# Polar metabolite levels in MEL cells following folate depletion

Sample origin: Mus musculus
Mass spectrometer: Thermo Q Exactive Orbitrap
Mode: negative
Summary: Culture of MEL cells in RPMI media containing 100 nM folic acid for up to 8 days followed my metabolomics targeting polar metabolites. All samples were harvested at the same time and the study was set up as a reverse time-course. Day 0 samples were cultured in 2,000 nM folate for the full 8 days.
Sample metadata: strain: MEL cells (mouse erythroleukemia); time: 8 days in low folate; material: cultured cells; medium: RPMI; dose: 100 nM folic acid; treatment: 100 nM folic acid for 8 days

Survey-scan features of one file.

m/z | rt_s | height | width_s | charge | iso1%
227.109 | 527 | 2.6e5 | 11 | - | -
241.060 | 527 | 2.2e5 | 9 | - | -
145.061 | 527 | 2.1e5 | 14 | - | -
172.026 | 527 | 1.9e5 | 23 | - | -
321.005 | 527 | 1.9e5 | 9 | - | -
164.012 | 527 | 1.8e5 | 14 | - | -
132.955 | 527 | 1.8e5 | 16 | - | -
183.007 | 527 | 1.8e5 | 18 | - | -
162.843 | 527 | 1.7e5 | 11 | - | -
127.015 | 527 | 1.6e5 | 16 | - | -
217.017 | 527 | 1.6e5 | 16 | - | -
248.055 | 527 | 1.6e5 | 25 | - | -
122.025 | 527 | 1.4e5 | 9 | - | -
152.989 | 527 | 1.3e5 | 9 | - | -
120.013 | 527 | 1.2e5 | 9 | - | -
96.995 | 527 | 8.2e4 | 18 | - | -
91.745 | 527 | 7.3e4 | 16 | - | -
247.004 | 529 | 4.5e5 | 25 | - | -
130.958 | 529 | 3.4e5 | 23 | - | -
188.021 | 529 | 3.3e5 | 23 | - | -
108.902 | 529 | 3.0e5 | 23 | - | -
212.003 | 529 | 2.8e5 | 16 | - | -
207.015 | 529 | 2.8e5 | 14 | - | -
116.036 | 529 | 2.7e5 | 36 | - | -
253.057 | 529 | 2.7e5 | 9 | - | -
208.002 | 529 | 2.6e5 | 11 | - | -
126.904 | 529 | 2.5e5 | 23 | - | -
130.999 | 529 | 2.2e5 | 20 | - | -
134.046 | 529 | 2.0e5 | 14 | - | -
329.153 | 529 | 1.5e5 | 9 | - | -
134.865 | 531 | 5.2e5 | 34 | - | -
166.028 | 531 | 4.4e5 | 14 | - | -
226.907 | 531 | 3.2e5 | 7 | - | -
75.009 | 531 | 3.2e5 | 41 | - | -
152.996 | 531 | 3.2e5 | 29 | - | -
160.842 | 531 | 2.8e5 | 30 | - | -
98.974 | 531 | 2.8e5 | 23 | - | -
162.840 | 531 | 2.7e5 | 25 | - | -
124.988 | 531 | 2.4e5 | 25 | - | -
225.995 | 531 | 2.0e5 | 23 | - | -
274.982 | 531 | 2.0e5 | 11 | - | -
607.136 | 531 | 1.9e5 | 9 | - | -
96.973 | 531 | 1.9e5 | 9 | - | -
208.047 | 531 | 1.9e5 | 7 | - | -
347.077 | 531 | 1.8e5 | 16 | - | -
609.133 | 531 | 1.4e5 | 9 | - | -
439.150 | 533 | 4.3e5 | 16 | - | -
323.080 | 533 | 3.6e5 | 18 | - | -
352.029 | 533 | 3.6e5 | 11 | - | -
366.110 | 533 | 3.0e5 | 9 | - | -
74.025 | 533 | 2.6e5 | 11 | - | -
129.056 | 533 | 1.6e5 | 32 | - | -
108.938 | 533 | 1.3e5 | 9 | - | -
319.032 | 533 | 1.3e5 | 11 | - | -
154.999 | 533 | 1.1e5 | 20 | - | -
339.201 | 533 | 1.1e5 | 11 | - | -
664.121 | 536 | 4.6e5 | 16 | - | -
766.115 | 536 | 3.8e5 | 16 | 1 | 26
199.806 | 536 | 3.3e5 | 11 | - | -
228.966 | 536 | 2.7e5 | 11 | - | -
411.166 | 536 | 2.6e5 | 9 | - | -
213.017 | 536 | 2.3e5 | 11 | - | -
230.020 | 536 | 2.0e5 | 11 | - | -
331.556 | 536 | 1.7e5 | 11 | - | -
806.283 | 536 | 1.6e5 | 9 | - | -
170.998 | 536 | 1.3e5 | 11 | - | -
138.020 | 536 | 1.3e5 | 27 | - | -
253.218 | 536 | 1.3e5 | 23 | - | -
201.052 | 536 | 1.1e5 | 9 | - | -
249.110 | 536 | 7.7e4 | 11 | - | -
112.999 | 536 | 7.6e4 | 20 | - | -
448.124 | 538 | 5.0e5 | 16 | - | -
125.001 | 538 | 2.7e5 | 14 | - | -
181.028 | 538 | 2.7e5 | 11 | - | -
513.200 | 538 | 2.4e5 | 8 | 1 | 40
78.959 | 538 | 2.3e5 | 11 | - | -
302.102 | 538 | 1.9e5 | 11 | - | -
281.249 | 538 | 1.5e5 | 23 | - | -
219.005 | 538 | 1.5e5 | 9 | - | -
211.084 | 538 | 1.5e5 | 11 | - | -
188.010 | 538 | 1.4e5 | 11 | - | -
420.178 | 538 | 1.3e5 | 9 | - | -
325.042 | 538 | 1.2e5 | 16 | - | -
282.093 | 538 | 1.1e5 | 9 | - | -
167.012 | 538 | 1.0e5 | 9 | - | -
137.941 | 538 | 1.0e5 | 20 | - | -
356.113 | 538 | 9.2e4 | 9 | - | -
336.328 | 538 | 7.6e4 | 9 | - | -
511.103 | 538 | 6.7e4 | 9 | 2 | 61
381.544 | 538 | 6.5e4 | 9 | - | -
137.025 | 538 | 6.0e4 | 14 | - | -
79.526 | 538 | 5.4e4 | 9 | - | -
436.160 | 540 | 4.8e5 | 14 | - | -
328.118 | 540 | 4.6e5 | 11 | - | -
430.114 | 540 | 4.3e5 | 14 | - | -
110.025 | 540 | 4.0e5 | 34 | - | -
387.155 | 540 | 3.9e5 | 9 | - | -
254.698 | 540 | 3.8e5 | 16 | - | -
447.140 | 540 | 2.9e5 | 11 | - | -
241.073 | 540 | 2.5e5 | 14 | - | -
386.124 | 540 | 2.2e5 | 14 | - | -
170.044 | 540 | 1.6e5 | 11 | - | -
227.202 | 540 | 1.6e5 | 23 | - | -
346.128 | 540 | 1.2e5 | 11 | - | -
171.067 | 540 | 1.1e5 | 16 | - | -
340.079 | 540 | 1.1e5 | 11 | - | -
171.140 | 540 | 1.1e5 | 18 | - | -
237.003 | 540 | 1.0e5 | 9 | - | -
137.036 | 540 | 9.4e4 | 18 | - | -
304.068 | 540 | 9.2e4 | 9 | - | -
112.041 | 540 | 8.5e4 | 20 | - | -
208.963 | 540 | 8.2e4 | 11 | - | -
152.036 | 540 | 7.5e4 | 18 | - | -
227.090 | 540 | 6.6e4 | 9 | - | -
353.091 | 542 | 5.1e5 | 14 | - | -
310.115 | 542 | 4.9e5 | 11 | - | -
254.016 | 542 | 4.6e5 | 25 | - | -
166.055 | 542 | 4.1e5 | 25 | - | -
396.097 | 542 | 2.8e5 | 27 | - | -
166.044 | 542 | 2.5e5 | 14 | - | -
130.088 | 542 | 2.4e5 | 29 | - | -
357.069 | 542 | 2.2e5 | 14 | - | -
236.005 | 542 | 1.2e5 | 20 | - | -
224.057 | 542 | 1.0e5 | 9 | - | -
190.008 | 542 | 9.6e4 | 23 | - | -
122.025 | 542 | 9.6e4 | 20 | - | -
294.180 | 542 | 8.2e4 | 14 | - | -
80.965 | 542 | 8.1e4 | 16 | - | -
395.101 | 542 | 6.4e4 | 18 | - | -
143.072 | 542 | 5.4e4 | 16 | - | -
377.090 | 542 | 4.9e4 | 9 | - | -
337.042 | 545 | 4.3e5 | 27 | - | -
90.972 | 545 | 3.8e5 | 25 | - | -
92.048 | 545 | 3.1e5 | 14 | - | -
346.562 | 545 | 3.0e5 | 18 | - | -
292.032 | 545 | 2.7e5 | 23 | - | -
103.999 | 545 | 2.6e5 | 45 | - | -
394.081 | 545 | 2.2e5 | 27 | - | -
157.124 | 545 | 1.9e5 | 23 | - | -
135.971 | 545 | 1.8e5 | 23 | - | -
365.054 | 545 | 1.8e5 | 16 | - | -
398.059 | 545 | 1.8e5 | 16 | - | -
378.086 | 545 | 1.7e5 | 23 | - | -
355.053 | 545 | 1.7e5 | 23 | - | -
116.072 | 545 | 1.5e5 | 23 | - | -
352.095 | 545 | 1.3e5 | 9 | - | -
149.034 | 545 | 1.0e5 | 23 | - | -
207.015 | 545 | 1.0e5 | 18 | - | -
125.025 | 545 | 9.8e4 | 16 | - | -
297.154 | 545 | 8.4e4 | 16 | - | -
168.082 | 545 | 7.6e4 | 11 | - | -
351.022 | 545 | 7.1e4 | 9 | - | -
136.041 | 545 | 6.8e4 | 16 | - | -
100.041 | 545 | 6.1e4 | 14 | - | -
160.026 | 545 | 5.9e4 | 14 | - | -
159.067 | 545 | 5.5e4 | 9 | - | -
210.991 | 545 | 5.0e4 | 11 | - | -
321.047 | 547 | 3.4e5 | 18 | - | -
114.056 | 547 | 2.3e5 | 25 | - | -
283.031 | 547 | 2.0e5 | 20 | - | -
144.976 | 547 | 1.8e5 | 23 | - | -
95.014 | 547 | 1.7e5 | 18 | - | -
152.981 | 547 | 1.6e5 | 18 | - | -
134.047 | 547 | 1.2e5 | 14 | - | -
115.040 | 547 | 1.1e5 | 27 | - | -
241.218 | 547 | 1.0e5 | 18 | - | -
243.028 | 547 | 1.0e5 | 9 | - | -
205.053 | 547 | 9.3e4 | 18 | - | -
102.056 | 547 | 9.3e4 | 20 | - | -
114.028 | 547 | 9.2e4 | 14 | - | -
364.070 | 547 | 8.1e4 | 9 | - | -
122.968 | 547 | 7.5e4 | 11 | - | -
249.026 | 547 | 7.3e4 | 16 | - | -
116.973 | 547 | 7.2e4 | 9 | - | -
213.002 | 547 | 7.0e4 | 11 | - | -
198.955 | 547 | 6.9e4 | 14 | - | -
208.935 | 547 | 6.9e4 | 9 | - | -
154.088 | 547 | 5.2e4 | 14 | - | -
378.074 | 549 | 4.3e5 | 16 | - | -
408.060 | 549 | 4.2e5 | 16 | - | -
380.048 | 549 | 3.2e5 | 16 | 1 | 17
141.017 | 549 | 2.2e5 | 16 | - | -
116.960 | 549 | 2.1e5 | 23 | - | -
149.046 | 549 | 2.1e5 | 23 | - | -
374.115 | 549 | 1.7e5 | 11 | - | -
396.085 | 549 | 1.5e5 | 16 | - | -
353.074 | 549 | 1.3e5 | 16 | - | -
153.017 | 549 | 1.2e5 | 14 | - | -
319.008 | 549 | 8.8e4 | 9 | - | -
154.015 | 549 | 7.4e4 | 9 | - | -
146.046 | 549 | 5.8e4 | 9 | - | -
282.035 | 549 | 5.7e4 | 14 | - | -
286.021 | 549 | 5.5e4 | 9 | - | -
406.081 | 549 | 5.3e4 | 9 | - | -
409.044 | 551 | 4.3e5 | 16 | - | -
318.078 | 551 | 3.4e5 | 23 | - | -
172.958 | 551 | 3.3e5 | 20 | - | -
698.084 | 551 | 2.3e5 | 11 | - | -
538.084 | 551 | 1.9e5 | 9 | - | -
311.170 | 551 | 1.8e5 | 25 | - | -
